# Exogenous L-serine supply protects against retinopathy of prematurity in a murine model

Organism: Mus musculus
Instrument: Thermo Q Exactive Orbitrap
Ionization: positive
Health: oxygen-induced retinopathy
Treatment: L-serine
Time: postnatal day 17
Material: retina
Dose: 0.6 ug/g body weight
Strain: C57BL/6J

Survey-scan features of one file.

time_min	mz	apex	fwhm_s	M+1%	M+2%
5.64	234.1326	5.1e4	30	-	-
5.64	271.5893	4.2e4	21	-	-
5.64	374.9610	3.6e4	9	-	-
5.64	124.1119	2.1e4	35	-	-
5.66	104.0707	2.4e5	68	-	-
5.66	191.0010	8.6e4	14	-	-
5.66	239.1743	6.2e4	17	-	-
5.66	137.0454	3.3e4	26	-	-
5.66	142.1223	3.3e4	35	-	-
5.66	136.0753	2.8e4	31	-	-
5.66	256.9463	2.3e4	24	-	-
5.70	106.0322	4.2e4	39	-	-
5.72	191.0964	1.0e5	10	-	-
5.72	427.9427	2.8e4	12	-	-
5.74	148.0963	1.9e5	18	-	-
5.74	151.9580	4.2e4	12	-	-
5.74	384.9301	2.9e4	12	-	-
5.74	250.0849	2.2e4	37	-	-
5.77	224.9567	2.2e4	12	-	-
5.79	174.0213	2.2e5	23	-	-
5.79	192.0471	7.0e4	22	-	-
5.79	102.0551	4.2e4	16	-	-
5.81	76.0398	7.8e4	23	-	-
5.81	192.0448	6.8e4	22	-	-
5.81	162.0214	3.9e4	22	-	-
5.83	133.9980	8.2e4	5	-	-
5.83	76.0220	7.7e4	22	-	-
5.83	340.9912	4.3e4	10	-	-
5.85	229.0035	6.2e4	18	-	-
5.85	145.0425	2.3e4	19	-	-
5.87	190.9993	1.1e5	22	-	-
5.87	225.9472	5.6e4	9	-	-
5.87	219.0789	4.6e4	26	-	-
5.87	134.0808	3.8e4	21	-	-
5.87	160.0421	3.3e4	31	-	-
5.87	253.1272	2.8e4	26	-	-
5.87	145.0140	2.8e4	12	-	-
5.87	106.0864	2.8e4	18	-	-
5.87	183.1010	2.3e4	28	-	-
5.91	133.9981	1.2e5	6	-	-
5.91	235.0114	6.8e4	19	-	-
5.91	172.1519	3.2e4	33	-	-
5.94	125.0708	2.1e5	462	-	-
5.94	103.9554	1.4e5	22	-	-
5.94	134.0544	1.3e5	6	-	-
5.94	140.0814	9.6e4	5	-	-
5.94	75.0558	8.2e4	7	-	-
5.94	112.0869	7.4e4	5	-	-
5.94	154.0969	5.9e4	17	-	-
5.94	89.0213	5.7e4	20	-	-
5.94	151.0609	5.1e4	21	-	-
5.94	137.0817	4.5e4	5	-	-
5.94	128.0816	3.2e4	12	-	-
5.94	291.0066	2.3e4	22	-	-
5.96	136.0897	1.1e5	13	-	-
5.96	246.2382	8.8e4	15	-	-
5.96	85.0288	7.9e4	8	-	-
5.96	86.0063	7.5e4	20	-	-
5.96	269.0247	5.5e4	27	-	-
5.96	145.0130	4.2e4	26	-	-
5.96	84.6817	3.5e4	9	-	-
5.96	78.3579	3.2e4	10	-	-
5.96	154.0857	2.7e4	15	-	-
5.96	69.8934	2.7e4	12	-	-
5.96	100.6457	2.3e4	8	-	-
5.96	115.5378	2.2e4	17	-	-
5.98	137.0304	5.7e4	19	-	-
5.98	89.0189	4.0e4	19	-	-
6.00	88.0067	8.9e4	13	-	-
6.00	124.0392	7.9e4	20	-	-
6.00	75.1003	3.7e4	99	-	-
6.00	166.0204	2.6e4	107	-	-
6.00	353.8380	2.5e4	19	-	-
6.00	629.0477	2.3e4	21	-	-
6.02	135.0261	9.3e4	20	-	-
6.02	246.0983	8.0e4	10	-	-
6.02	105.9535	8.0e4	29	-	-
6.02	93.0214	5.5e4	20	-	-
6.02	135.0237	5.0e4	20	-	-
6.02	123.0915	4.7e4	128	-	-
6.02	102.0284	3.4e4	20	-	-
6.02	158.1170	3.2e4	20	-	-
6.02	88.4591	3.2e4	19	-	-
6.02	371.0800	2.9e4	19	-	-
6.02	100.6467	2.4e4	28	-	-
6.02	190.0566	2.3e4	42	-	-
6.02	69.8938	2.3e4	15	-	-
6.02	138.0040	2.2e4	20	-	-
6.02	175.0530	2.2e4	11	-	-
6.04	119.0352	2.1e5	19	5	-
6.04	137.0584	1.9e5	19	-	-
6.04	372.0764	1.2e5	19	-	-
6.04	204.1222	7.6e4	27	-	-
6.04	388.1269	6.8e4	19	-	-
6.04	346.0799	4.0e4	23	-	-
6.04	312.1288	3.5e4	13	-	-
6.04	177.9903	3.5e4	15	-	-
6.04	78.3583	3.1e4	14	-	-
6.04	322.8464	2.7e4	14	-	-
6.04	160.0612	2.6e4	18	-	-
